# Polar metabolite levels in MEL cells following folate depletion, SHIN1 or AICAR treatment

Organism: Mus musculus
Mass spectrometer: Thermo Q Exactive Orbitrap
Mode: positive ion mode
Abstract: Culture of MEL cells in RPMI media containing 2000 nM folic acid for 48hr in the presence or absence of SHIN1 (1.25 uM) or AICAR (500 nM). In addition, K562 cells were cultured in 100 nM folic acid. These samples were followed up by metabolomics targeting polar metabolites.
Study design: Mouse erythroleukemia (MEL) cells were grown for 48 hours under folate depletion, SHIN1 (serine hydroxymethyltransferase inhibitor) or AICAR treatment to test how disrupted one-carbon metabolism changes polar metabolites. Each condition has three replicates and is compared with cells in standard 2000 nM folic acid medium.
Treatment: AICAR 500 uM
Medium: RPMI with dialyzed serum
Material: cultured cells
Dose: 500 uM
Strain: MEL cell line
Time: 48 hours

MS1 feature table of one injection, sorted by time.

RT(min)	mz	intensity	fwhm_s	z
1.59	99.068	5.4e5	13	-
1.59	218.104	4.9e5	15	-
1.59	96.056	4.6e5	4	-
1.59	139.074	3.8e5	6	-
1.59	233.115	3.6e5	12	-
1.59	217.109	2.8e5	6	-
1.59	221.114	2.6e5	9	-
1.59	152.101	2.5e5	13	-
1.59	263.125	2.5e5	9	-
1.59	275.125	2.5e5	7	-
1.59	241.120	2.5e5	6	-
1.59	255.136	2.4e5	4	-
1.59	203.093	2.4e5	12	-
1.61	386.277	1.2e6	7	-
1.61	124.083	7.1e5	6	-
1.66	836.545	1.9e6	13	1
1.66	869.373	1.8e6	7	1
1.66	97.064	1.6e6	13	-
1.66	886.556	1.5e6	9	1
1.66	577.520	1.4e6	9	1
1.66	98.048	1.2e6	12	-
1.66	812.545	1.2e6	10	1
1.66	834.530	1.1e6	10	1
1.66	193.109	1.1e6	22	-
1.66	220.119	1.0e6	56	-
1.66	808.512	7.8e5	9	1
1.66	886.404	7.3e5	6	1
1.66	387.290	7.3e5	6	-
1.66	928.591	6.7e5	10	-
1.66	232.119	6.2e5	10	-
1.66	209.104	5.1e5	15	-
1.66	651.534	4.8e5	9	-
1.66	313.274	4.8e5	7	1
1.66	211.119	4.7e5	15	-
1.66	520.509	4.7e5	10	1
1.66	108.068	4.6e5	10	-
1.66	862.558	4.5e5	7	-
1.66	261.146	4.2e5	5	-
1.66	539.523	4.2e5	10	-
1.66	177.077	4.2e5	12	-
